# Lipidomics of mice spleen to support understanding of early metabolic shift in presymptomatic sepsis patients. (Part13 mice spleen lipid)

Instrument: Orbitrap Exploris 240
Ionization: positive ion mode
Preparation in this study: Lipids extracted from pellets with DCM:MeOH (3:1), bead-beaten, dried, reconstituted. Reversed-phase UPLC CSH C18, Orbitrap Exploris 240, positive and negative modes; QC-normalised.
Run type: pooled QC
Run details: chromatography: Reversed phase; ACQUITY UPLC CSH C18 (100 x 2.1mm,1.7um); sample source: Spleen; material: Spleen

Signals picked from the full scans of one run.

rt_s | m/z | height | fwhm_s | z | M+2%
60 | 442.295 | 1.2e6 | 3 | 1 | -
60 | 379.305 | 4.9e5 | 9 | 1 | -
61 | 494.324 | 2.7e6 | 6 | 1 | 5
61 | 674.505 | 2.3e6 | 5 | 1 | 9
61 | 834.578 | 1.5e6 | 4 | 1 | 13
61 | 425.775 | 5.8e5 | 6 | 2 | -
61 | 369.206 | 5.2e5 | 4 | 1 | -
61 | 305.168 | 4.7e5 | 3 | - | -
62 | 790.552 | 2.8e6 | 4 | 1 | 12
62 | 850.542 | 1.3e6 | 7 | 1 | 14
62 | 335.279 | 1.2e6 | 5 | - | -
62 | 487.092 | 5.4e5 | 10 | - | -
62 | 352.306 | 5.3e5 | 4 | 1 | -
62 | 293.211 | 5.0e5 | 6 | - | -
62 | 633.351 | 4.8e5 | 4 | 1 | 35
62 | 746.526 | 4.6e6 | 4 | 1 | 10
62 | 630.479 | 3.0e6 | 5 | 1 | 10
62 | 510.168 | 1.2e6 | 7 | 1 | 26
62 | 781.982 | 8.2e5 | 6 | 2 | -
62 | 416.337 | 7.3e5 | 3 | - | -
62 | 277.216 | 6.8e5 | 3 | - | -
62 | 521.992 | 4.8e5 | 6 | 3 | -
62 | 398.326 | 4.7e5 | 3 | - | -
63 | 526.293 | 4.1e6 | 4 | 1 | -
63 | 586.453 | 3.2e6 | 5 | 1 | -
63 | 357.050 | 9.5e5 | 5 | - | -
63 | 355.284 | 8.4e5 | 11 | - | -
63 | 566.322 | 8.1e5 | 3 | - | -
63 | 395.277 | 5.3e5 | 2 | - | -
64 | 702.500 | 5.9e6 | 4 | 1 | 13
64 | 359.029 | 4.9e5 | 9 | - | -
64 | 282.050 | 5.3e6 | 4 | - | -
64 | 542.426 | 3.4e6 | 5 | 1 | -
64 | 448.185 | 1.3e6 | 5 | - | -
64 | 430.066 | 9.4e5 | 6 | - | -
64 | 228.022 | 8.8e5 | 4 | - | -
64 | 397.097 | 8.0e5 | 5 | - | -
64 | 267.036 | 7.2e5 | 3 | - | -
64 | 521.657 | 7.2e5 | 7 | - | -
64 | 250.056 | 7.0e5 | 4 | - | -
